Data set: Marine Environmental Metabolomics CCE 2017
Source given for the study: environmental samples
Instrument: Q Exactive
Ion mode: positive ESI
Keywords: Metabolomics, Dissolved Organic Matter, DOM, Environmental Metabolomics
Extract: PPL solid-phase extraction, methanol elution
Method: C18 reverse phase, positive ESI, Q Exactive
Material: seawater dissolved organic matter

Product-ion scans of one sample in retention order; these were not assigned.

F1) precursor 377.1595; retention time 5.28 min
-----
(157.1012,14)
(213.1275,10)
(225.1277,14)
(229.1227,10)
(239.1434,11)
(243.1379,11)
(253.1218,10)
(257.1181,10)
(267.1378,20)
(271.1331,15)
(285.1485,22)
(295.1328,14)
(313.1434,33)
(331.1547,25)
(341.1389,23)
(359.1500,41)
(359.1876,10)
(377.1592,100)
-----

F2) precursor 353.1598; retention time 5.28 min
-----
(157.1013,30)
(161.0968,28)
(171.1173,28)
(187.1119,43)
(201.1275,32)
(215.1073,30)
(229.1222,42)
(243.1382,60)
(247.1331,28)
(261.1485,35)
(271.1327,67)
(275.1281,36)
(289.1432,90)
(299.1279,36)
(307.1538,53)
(317.1384,80)
(335.1493,100)
(353.1594,68)
-----

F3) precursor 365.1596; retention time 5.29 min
-----
(157.1014,30)
(171.1167,28)
(173.0961,27)
(213.1272,28)
(227.1430,26)
(241.1222,39)
(255.1376,49)
(257.1530,28)
(259.1328,32)
(273.1485,42)
(283.1328,46)
(287.1279,28)
(301.1433,82)
(319.1547,58)
(329.1384,56)
(329.1757,26)
(347.1497,77)
(365.1599,100)
-----

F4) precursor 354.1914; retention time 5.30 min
-----
(173.0962,11)
(175.1119,14)
(213.1282,8)
(231.1382,8)
(255.1374,17)
(257.1552,7)
(259.1330,15)
(273.1487,17)
(275.1637,22)
(283.1321,11)
(290.1440,8)
(291.1591,8)
(301.1429,24)
(319.1175,7)
(319.1543,27)
(336.1477,14)
(337.1278,11)
(337.1645,100)
-----

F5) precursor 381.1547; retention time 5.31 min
-----
(95.0857,20)
(105.0700,100)
(109.1013,26)
(119.0857,61)
(145.1012,25)
(229.1234,23)
(229.1588,38)
(246.1853,34)
(271.1328,30)
(289.1434,20)
(299.1279,27)
(299.1637,21)
(317.1384,43)
(335.1494,24)
(345.1337,30)
(345.1708,22)
(363.1444,43)
(381.1507,43)
-----

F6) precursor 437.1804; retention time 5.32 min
-----
(107.0857,25)
(109.0653,25)
(135.0804,25)
(157.1012,24)
(211.1123,25)
(267.1380,25)
(285.1487,33)
(309.1485,38)
(327.1593,37)
(337.1425,29)
(355.1545,57)
(373.1272,26)
(373.1657,57)
(383.1464,33)
(391.1783,29)
(401.1598,54)
(419.1728,74)
(437.1867,100)
-----

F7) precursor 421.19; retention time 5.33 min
-----
(157.1017,15)
(251.1428,15)
(255.1381,16)
(283.1328,15)
(297.1484,16)
(311.1276,15)
(311.1638,21)
(329.1382,18)
(339.1598,27)
(343.1566,16)
(357.1334,24)
(357.1713,33)
(375.1409,24)
(375.1853,14)
(385.1671,29)
(403.1376,24)
(403.1815,35)
(421.1904,100)
-----

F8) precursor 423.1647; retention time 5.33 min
-----
(109.0650,35)
(145.1016,36)
(267.1376,37)
(271.1333,39)
(299.1278,38)
(313.1427,60)
(323.1266,36)
(323.1648,40)
(331.1545,40)
(341.1385,73)
(341.1757,42)
(359.1496,100)
(359.1871,37)
(369.1722,41)
(377.1592,55)
(387.1400,72)
(387.1909,39)
(405.1498,78)
-----

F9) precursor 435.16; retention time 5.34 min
-----
(109.0649,11)
(173.0960,10)
(185.0955,9)
(283.1311,10)
(297.1469,10)
(325.1421,16)
(325.1784,9)
(343.1534,12)
(353.1407,12)
(353.1729,11)
(371.1473,25)
(371.1894,10)
(389.1563,11)
(399.1360,14)
(399.1799,11)
(417.1492,28)
(417.1960,9)
(435.1613,100)
-----

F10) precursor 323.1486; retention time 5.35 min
-----
(145.1011,29)
(157.1012,29)
(159.1169,33)
(171.1169,35)
(199.1116,30)
(203.1066,25)
(213.1274,33)
(217.1229,44)
(231.1380,43)
(241.1230,31)
(245.1168,26)
(259.1331,65)
(277.1438,44)
(287.1277,47)
(287.1640,26)
(305.1382,74)
(305.1747,34)
(323.1495,100)
-----

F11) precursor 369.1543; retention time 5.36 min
-----
(145.1014,34)
(161.0961,38)
(199.1117,35)
(213.1276,35)
(217.1235,42)
(231.1383,41)
(241.1227,41)
(243.1392,39)
(245.1169,48)
(259.1331,74)
(263.1274,37)
(277.1432,41)
(287.1275,97)
(305.1382,100)
(315.1219,38)
(323.1477,44)
(333.1331,75)
(351.1435,80)
-----

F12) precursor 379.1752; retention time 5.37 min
-----
(227.1069,28)
(227.1432,28)
(241.1223,27)
(243.1380,26)
(255.1377,33)
(269.1193,28)
(269.1531,38)
(287.1279,34)
(287.1643,32)
(297.1483,52)
(315.1226,50)
(315.1591,73)
(333.1333,42)
(333.1710,34)
(343.1551,56)
(361.1270,52)
(361.1661,83)
(379.1758,100)
-----

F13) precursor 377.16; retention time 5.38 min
-----
(109.0648,11)
(157.1019,11)
(197.1328,11)
(225.1279,15)
(239.1441,11)
(243.1392,12)
(253.1231,11)
(267.1381,18)
(271.1328,17)
(285.1479,22)
(295.1325,20)
(313.1431,33)
(313.1797,11)
(331.1546,34)
(341.1392,20)
(341.1765,12)
(359.1500,41)
(377.1591,100)
-----

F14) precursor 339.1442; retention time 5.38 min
-----
(159.1169,39)
(187.1120,47)
(201.1277,37)
(215.1075,43)
(229.1228,65)
(231.1380,36)
(233.1169,39)
(247.1325,42)
(257.1176,49)
(257.1537,71)
(275.1277,100)
(275.1637,40)
(293.1377,52)
(303.1223,57)
(303.1586,66)
(321.1335,86)
(321.1699,49)
(339.1428,93)
-----

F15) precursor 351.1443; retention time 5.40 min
-----
(157.1016,28)
(171.1168,30)
(213.1277,27)
(217.1224,28)
(227.1072,26)
(227.1426,27)
(241.1225,32)
(245.1174,30)
(259.1331,42)
(269.1537,29)
(287.1277,58)
(287.1642,46)
(305.1380,55)
(315.1223,36)
(315.1588,37)
(333.1331,71)
(333.1704,43)
(351.1431,100)
-----

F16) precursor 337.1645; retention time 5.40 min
-----
(157.1013,39)
(171.1168,40)
(203.1069,43)
(213.1278,40)
(217.1227,42)
(227.1067,40)
(231.1380,46)
(245.1169,44)
(245.1540,49)
(255.1382,58)
(273.1127,47)
(273.1485,98)
(291.1227,55)
(291.1592,44)
(301.1430,65)
(319.1178,51)
(319.1547,100)
(337.1645,97)
-----

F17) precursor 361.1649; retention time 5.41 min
-----
(157.1010,14)
(169.1014,11)
(209.1333,12)
(227.1429,12)
(251.1442,13)
(255.1376,18)
(269.1184,11)
(269.1544,18)
(283.1335,11)
(297.1122,11)
(297.1482,33)
(301.1448,11)
(315.1229,11)
(315.1592,27)
(325.1432,19)
(343.1181,14)
(343.1549,38)
(361.1646,100)
-----

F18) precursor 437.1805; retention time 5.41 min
-----
(83.0492,28)
(145.1015,28)
(157.1012,27)
(161.0965,32)
(173.0964,30)
(199.1121,28)
(227.1070,27)
(309.1474,34)
(313.1428,32)
(327.1591,38)
(355.1543,59)
(359.1495,33)
(373.1655,63)
(383.1472,37)
(391.1786,28)
(401.1605,63)
(419.1708,75)
(437.1862,100)
-----

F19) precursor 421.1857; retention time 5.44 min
-----
(171.1169,17)
(173.0966,19)
(217.1788,18)
(269.1517,17)
(283.1324,16)
(297.1488,19)
(311.1270,18)
(311.1638,27)
(315.1587,19)
(339.1595,31)
(357.1324,23)
(357.1704,38)
(367.1541,17)
(375.1837,20)
(385.1668,34)
(403.1370,29)
(403.1821,43)
(421.1875,100)
-----

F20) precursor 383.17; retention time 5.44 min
-----
(119.0854,33)
(145.1013,35)
(173.0964,35)
(213.1279,35)
(217.1226,41)
(231.1382,40)
(241.1234,35)
(245.1159,33)
(255.1378,49)
(259.1330,49)
(273.1485,68)
(283.1329,45)
(301.1429,88)
(319.1165,39)
(319.1539,88)
(329.1378,48)
(347.1485,100)
(365.1601,87)
-----

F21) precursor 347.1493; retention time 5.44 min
-----
(157.1014,14)
(159.1170,14)
(195.1167,12)
(213.1275,13)
(227.1066,13)
(227.1430,13)
(241.1233,15)
(255.1377,25)
(273.1485,15)
(283.1328,27)
(283.1690,15)
(301.1429,33)
(301.1790,12)
(311.1276,16)
(311.1651,15)
(329.1386,36)
(329.1761,19)
(347.1488,100)
-----

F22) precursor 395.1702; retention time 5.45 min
-----
(197.1328,29)
(225.1279,35)
(243.1382,44)
(267.1377,28)
(269.1539,31)
(271.1330,40)
(285.1481,63)
(289.1437,33)
(295.1323,29)
(303.1589,36)
(313.1431,75)
(317.1382,34)
(331.1542,95)
(341.1384,37)
(349.1654,38)
(359.1494,93)
(377.1605,97)
(395.1711,100)
-----

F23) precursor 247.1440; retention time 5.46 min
-----
(105.0701,5)
(131.0857,6)
(145.1014,4)
(157.1012,4)
(159.1170,16)
(160.0759,4)
(161.0834,7)
(174.0916,9)
(174.1281,5)
(176.1072,68)
(187.1124,11)
(187.1480,6)
(188.1070,6)
(201.1263,4)
(202.1228,100)
(204.1382,5)
(230.1178,48)
(247.1452,57)
-----

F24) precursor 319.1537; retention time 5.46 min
-----
(145.1014,22)
(157.1014,23)
(159.1173,21)
(171.1175,24)
(173.0960,18)
(185.1324,26)
(199.1112,22)
(213.1277,32)
(227.1437,27)
(231.1382,21)
(245.1533,19)
(255.1378,43)
(259.1342,23)
(273.1486,46)
(283.1332,21)
(301.1107,25)
(301.1439,56)
(319.1546,100)
-----

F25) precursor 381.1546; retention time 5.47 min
-----
(173.0962,33)
(229.1231,38)
(243.1384,37)
(253.1227,32)
(257.1165,32)
(271.1327,65)
(289.1431,49)
(299.1272,52)
(299.1634,45)
(317.1383,99)
(317.1748,44)
(327.1273,32)
(335.1492,54)
(345.1331,67)
(345.1709,54)
(363.1439,83)
(363.1821,45)
(381.1523,100)
-----

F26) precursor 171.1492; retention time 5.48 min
-----
(83.0857,12)
(89.0710,72)
(171.1493,100)
-----

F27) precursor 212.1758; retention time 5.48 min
-----
(109.1014,1)
(110.0966,2)
(152.1436,41)
(170.1541,100)
(194.1657,1)
(212.1760,80)
-----

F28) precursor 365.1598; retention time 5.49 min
-----
(157.1015,22)
(171.1170,23)
(199.1120,23)
(213.1274,28)
(215.1070,23)
(227.1427,23)
(241.1222,23)
(255.1377,40)
(257.1534,23)
(273.1486,35)
(283.1325,33)
(301.1429,72)
(319.1544,51)
(329.1378,47)
(329.1755,27)
(347.1497,67)
(347.1869,23)
(365.1593,100)
-----

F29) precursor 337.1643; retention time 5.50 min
-----
(157.1015,32)
(159.1173,33)
(171.1170,31)
(199.1116,30)
(213.1279,34)
(217.1225,38)
(227.1431,33)
(231.1379,39)
(245.1536,47)
(255.1382,44)
(273.1122,33)
(273.1485,78)
(291.1227,40)
(291.1591,48)
(301.1429,75)
(319.1172,41)
(319.1548,90)
(337.1641,100)
-----

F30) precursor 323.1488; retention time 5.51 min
-----
(107.0856,31)
(145.1012,36)
(157.1013,32)
(159.1173,34)
(171.1169,42)
(189.1278,31)
(213.1277,39)
(217.1226,51)
(231.1381,62)
(241.1230,33)
(245.1174,35)
(259.1328,82)
(277.1436,64)
(287.1275,53)
(287.1635,44)
(305.1381,82)
(305.1743,33)
(323.1483,100)
-----

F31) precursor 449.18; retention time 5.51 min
-----
(109.0650,14)
(119.0857,17)
(145.1012,13)
(163.0749,11)
(173.0965,14)
(253.1226,14)
(255.1382,12)
(297.1489,13)
(325.1444,13)
(339.1596,17)
(357.1707,11)
(367.1547,21)
(385.1631,24)
(403.1757,16)
(413.1526,18)
(431.1687,33)
(447.3450,15)
(449.1826,100)
-----

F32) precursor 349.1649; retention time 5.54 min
-----
(171.1168,23)
(183.1171,22)
(197.1322,21)
(215.1070,21)
(225.1275,23)
(229.1226,25)
(239.1432,23)
(243.1386,32)
(257.1171,22)
(257.1534,34)
(267.1378,29)
(285.1485,55)
(303.1224,26)
(303.1590,48)
(313.1433,36)
(331.1170,28)
(331.1544,75)
(349.1650,100)
-----

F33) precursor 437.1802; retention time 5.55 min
-----
(109.0651,26)
(133.1016,24)
(145.1013,21)
(171.1171,25)
(267.1377,24)
(281.1537,26)
(309.1483,34)
(313.1435,26)
(327.1592,36)
(331.1546,22)
(345.1697,23)
(355.1544,47)
(373.1646,47)
(383.1482,30)
(391.1765,27)
(401.1587,49)
(419.1705,62)
(437.1809,100)
-----

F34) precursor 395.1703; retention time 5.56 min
-----
(119.0853,31)
(225.1280,31)
(229.1221,31)
(243.1379,33)
(257.1547,40)
(267.1381,37)
(271.1330,36)
(285.1484,75)
(289.1430,34)
(303.1586,40)
(313.1431,74)
(317.1386,33)
(331.1539,93)
(341.1386,39)
(349.1655,45)
(359.1486,87)
(377.1600,100)
(395.1709,94)
-----

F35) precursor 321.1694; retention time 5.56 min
-----
(121.1012,32)
(157.1012,25)
(159.1171,25)
(171.1168,26)
(187.1120,22)
(201.1280,23)
(215.1072,26)
(215.1431,33)
(229.1228,29)
(257.1174,33)
(257.1536,70)
(261.1485,22)
(275.1283,30)
(275.1643,40)
(285.1485,43)
(303.1239,36)
(303.1590,100)
(321.1697,67)
-----

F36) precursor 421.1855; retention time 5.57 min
-----
(107.0856,16)
(119.0857,18)
(159.0806,17)
(227.1070,16)
(283.1333,19)
(297.1488,25)
(311.1638,24)
(329.1420,17)
(329.1702,18)
(339.1601,35)
(357.1330,17)
(357.1704,35)
(375.1366,16)
(375.1856,20)
(385.1666,31)
(403.1364,24)
(403.1799,49)
(421.1867,100)
-----

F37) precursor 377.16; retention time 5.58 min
-----
(225.1283,12)
(229.1225,11)
(239.1428,11)
(243.1372,12)
(253.1221,12)
(257.1541,12)
(267.1379,17)
(271.1331,17)
(285.1485,20)
(295.1322,14)
(313.1430,31)
(313.1797,14)
(331.1542,27)
(341.1384,20)
(341.1764,13)
(359.1494,44)
(359.1875,14)
(377.1589,100)
-----

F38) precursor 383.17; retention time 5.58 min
-----
(107.0857,36)
(119.0858,36)
(133.1012,38)
(145.1015,39)
(217.1225,37)
(231.1380,37)
(241.1229,39)
(255.1380,68)
(257.1544,38)
(259.1318,37)
(273.1484,75)
(301.1430,100)
(305.1359,42)
(319.1180,35)
(319.1544,81)
(329.1384,52)
(347.1497,94)
(365.1595,89)
-----

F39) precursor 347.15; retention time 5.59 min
-----
(157.1012,15)
(171.1171,16)
(185.0961,18)
(199.1118,15)
(213.0913,15)
(213.1277,14)
(227.1079,17)
(227.1431,14)
(241.1226,17)
(255.1385,25)
(283.1330,32)
(283.1688,18)
(301.1431,36)
(301.1795,16)
(311.1641,18)
(329.1386,31)
(329.1755,29)
(347.1479,100)
-----

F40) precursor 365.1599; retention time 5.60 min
-----
(171.1168,27)
(173.0963,25)
(185.1327,24)
(213.1281,29)
(227.1430,25)
(241.1234,29)
(255.1384,46)
(273.1483,42)
(283.1331,53)
(283.1687,24)
(287.1276,27)
(301.1432,86)
(319.1540,55)
(329.1384,54)
(329.1750,31)
(347.1498,74)
(347.1860,29)
(365.1591,100)
-----

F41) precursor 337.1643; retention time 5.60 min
-----
(159.1170,32)
(171.1169,25)
(185.1325,32)
(187.1121,25)
(217.1224,32)
(227.1439,29)
(231.1378,37)
(245.1175,29)
(245.1541,33)
(255.1384,41)
(273.1128,28)
(273.1485,76)
(291.1222,30)
(291.1591,45)
(301.1429,48)
(319.1170,42)
(319.1544,94)
(337.1638,100)
-----

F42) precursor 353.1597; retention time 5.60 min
-----
(145.1013,29)
(157.1014,28)
(159.1171,34)
(201.1276,30)
(215.1072,34)
(229.1230,47)
(243.1383,58)
(247.1328,31)
(261.1481,44)
(271.1326,62)
(275.1280,28)
(289.1433,100)
(293.1381,28)
(299.1279,33)
(307.1540,48)
(317.1385,92)
(335.1489,90)
(353.1585,68)
-----

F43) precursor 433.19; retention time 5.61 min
-----
(107.0856,17)
(133.1014,16)
(143.0854,17)
(161.0964,16)
(171.1169,16)
(211.1116,17)
(281.1536,17)
(309.1485,19)
(323.1646,22)
(341.1763,16)
(351.1598,26)
(369.1315,17)
(369.1707,34)
(387.1857,22)
(397.1655,22)
(415.1348,21)
(415.1775,43)
(433.1958,100)
-----

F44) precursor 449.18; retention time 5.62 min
-----
(93.0700,12)
(109.0650,13)
(119.0860,15)
(145.1014,13)
(157.1015,13)
(173.0964,12)
(279.1380,12)
(297.1482,12)
(339.1589,13)
(343.1539,12)
(357.1707,13)
(367.1509,19)
(385.1634,26)
(403.1738,14)
(413.1547,24)
(431.1674,31)
(447.3488,17)
(449.1810,100)
-----

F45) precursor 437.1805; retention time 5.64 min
-----
(109.0651,23)
(157.1012,22)
(173.0964,24)
(187.1122,23)
(267.1388,26)
(281.1525,24)
(285.1482,24)
(309.1480,26)
(313.1433,23)
(327.1597,39)
(337.1429,23)
(355.1545,48)
(373.1649,54)
(377.1604,25)
(391.1802,26)
(401.1560,42)
(419.1700,74)
(437.1837,100)
-----

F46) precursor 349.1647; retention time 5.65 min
-----
(157.1015,22)
(171.1171,21)
(197.1324,22)
(215.1074,22)
(225.1274,22)
(229.1227,22)
(243.1376,28)
(257.1536,33)
(267.1380,28)
(271.1323,20)
(285.1484,56)
(303.1224,25)
(303.1591,48)
(313.1428,36)
(313.1802,20)
(331.1172,23)
(331.1542,67)
(349.1653,100)
-----

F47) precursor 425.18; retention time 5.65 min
-----
(107.0854,42)
(109.0647,38)
(119.0858,44)
(123.0809,37)
(203.1067,38)
(255.1387,39)
(273.1483,40)
(297.1480,58)
(315.1586,51)
(325.1428,41)
(343.1541,100)
(347.1496,41)
(361.1650,86)
(371.1465,47)
(389.1586,71)
(407.1727,82)
(407.2220,45)
(425.1791,88)
-----

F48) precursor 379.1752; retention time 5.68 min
-----
(199.1118,23)
(227.1431,23)
(241.1233,24)
(255.1385,29)
(269.1533,43)
(287.1275,22)
(287.1637,24)
(297.1483,40)
(315.1220,29)
(315.1586,67)
(319.1546,23)
(325.1433,24)
(333.1330,28)
(333.1701,32)
(343.1548,53)
(361.1269,29)
(361.1656,73)
(379.1749,100)
-----

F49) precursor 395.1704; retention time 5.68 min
-----
(159.1170,25)
(171.1169,27)
(187.1126,28)
(215.1076,27)
(229.1235,27)
(243.1379,33)
(267.1379,38)
(271.1332,37)
(285.1486,61)
(295.1326,31)
(313.1433,74)
(317.1384,26)
(331.1541,92)
(341.1387,35)
(349.1652,43)
(359.1496,75)
(377.1591,88)
(395.1695,100)
-----

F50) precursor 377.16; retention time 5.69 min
-----
(157.1010,11)
(159.1173,10)
(197.1328,11)
(225.1285,12)
(239.1431,10)
(243.1384,13)
(267.1377,16)
(269.1536,10)
(271.1334,13)
(285.1486,18)
(295.1322,14)
(313.1432,31)
(331.1543,23)
(341.1387,16)
(341.1761,12)
(359.1493,37)
(359.1874,12)
(377.1588,100)
-----

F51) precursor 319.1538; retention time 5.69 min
-----
(145.1013,20)
(157.1017,18)
(159.1170,16)
(161.0964,15)
(171.1172,19)
(173.0964,18)
(185.1326,18)
(199.1122,16)
(209.1324,15)
(213.1274,23)
(227.1432,26)
(245.1535,16)
(255.1383,31)
(259.1324,18)
(273.1490,38)
(301.1438,57)
(301.1800,18)
(319.1543,100)
-----

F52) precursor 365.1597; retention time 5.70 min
-----
(157.1014,27)
(171.1169,25)
(213.1275,34)
(231.1383,25)
(241.1223,27)
(255.1383,41)
(257.1537,25)
(259.1328,28)
(273.1485,43)
(283.1326,41)
(301.1431,79)
(301.1791,26)
(319.1544,53)
(329.1382,44)
(329.1754,24)
(347.1495,77)
(347.1866,27)
(365.1593,100)
-----

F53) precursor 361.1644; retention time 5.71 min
-----
(157.1014,7)
(195.1166,7)
(209.1328,9)
(227.1428,7)
(251.1430,8)
(255.1380,14)
(269.1532,15)
(279.1376,10)
(283.1330,8)
(297.1483,21)
(301.1430,8)
(315.1590,23)
(317.1363,7)
(325.1435,18)
(343.1177,8)
(343.1547,30)
(343.1924,8)
(361.1643,100)
-----

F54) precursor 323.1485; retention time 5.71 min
-----
(133.1012,26)
(157.1013,26)
(159.1170,29)
(161.0963,28)
(171.1166,39)
(173.1326,27)
(203.1072,27)
(213.1278,29)
(217.1226,41)
(231.1381,47)
(241.1227,27)
(259.1329,84)
(277.1431,60)
(287.1278,37)
(287.1639,29)
(305.1382,69)
(305.1748,49)
(323.1479,100)
-----

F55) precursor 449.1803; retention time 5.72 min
-----
(95.0858,15)
(107.0858,17)
(109.0649,18)
(123.0801,19)
(135.0809,17)
(145.1013,16)
(159.1173,17)
(183.1174,17)
(185.1328,15)
(199.1122,16)
(339.1604,16)
(367.1512,22)
(385.1645,40)
(403.1746,15)
(413.1542,27)
(431.1662,44)
(447.3479,18)
(449.1805,100)
-----

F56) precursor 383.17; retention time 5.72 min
-----
(83.0494,42)
(133.1012,38)
(149.0962,42)
(165.0916,42)
(171.1168,40)
(173.0963,47)
(177.0910,39)
(191.1067,66)
(219.1015,53)
(255.1387,59)
(259.1330,45)
(273.1486,80)
(301.1431,95)
(319.1543,100)
(329.1385,50)
(337.1652,51)
(347.1486,93)
(365.1606,92)
-----

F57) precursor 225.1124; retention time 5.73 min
-----
(105.0701,9)
(107.0857,7)
(109.0648,13)
(113.0597,41)
(119.0857,9)
(123.0806,12)
(137.0598,9)
(137.0961,13)
(139.0754,14)
(147.0807,10)
(151.0755,9)
(161.0960,7)
(165.0912,36)
(167.0704,10)
(179.1068,31)
(207.1018,45)
(207.1367,9)
(225.1124,100)
-----

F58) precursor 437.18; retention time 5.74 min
-----
(161.0964,18)
(171.1169,20)
(173.0964,18)
(281.1533,20)
(285.1486,18)
(309.1478,22)
(313.1429,23)
(327.1591,26)
(331.1537,18)
(345.1697,19)
(355.1543,44)
(355.1915,21)
(359.1461,23)
(373.1650,47)
(383.1497,18)
(401.1581,37)
(419.1691,47)
(437.1816,100)
-----

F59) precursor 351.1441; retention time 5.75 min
-----
(145.1013,25)
(157.1016,29)
(171.1170,28)
(199.1117,31)
(213.1273,25)
(227.1080,25)
(241.1222,35)
(245.1169,32)
(259.1327,36)
(269.1531,34)
(287.1274,51)
(287.1638,53)
(305.1381,50)
(315.1221,27)
(315.1589,50)
(333.1326,56)
(333.1700,66)
(351.1428,100)
-----

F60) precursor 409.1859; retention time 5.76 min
-----
(107.0857,45)
(145.1014,38)
(171.1168,43)
(187.1125,40)
(281.1531,45)
(285.1483,60)
(299.1639,69)
(303.1577,39)
(327.1592,90)
(331.1544,58)
(345.1333,43)
(345.1703,87)
(355.1548,51)
(363.1417,47)
(373.1659,98)
(391.1374,61)
(391.1792,86)
(409.1900,100)
-----
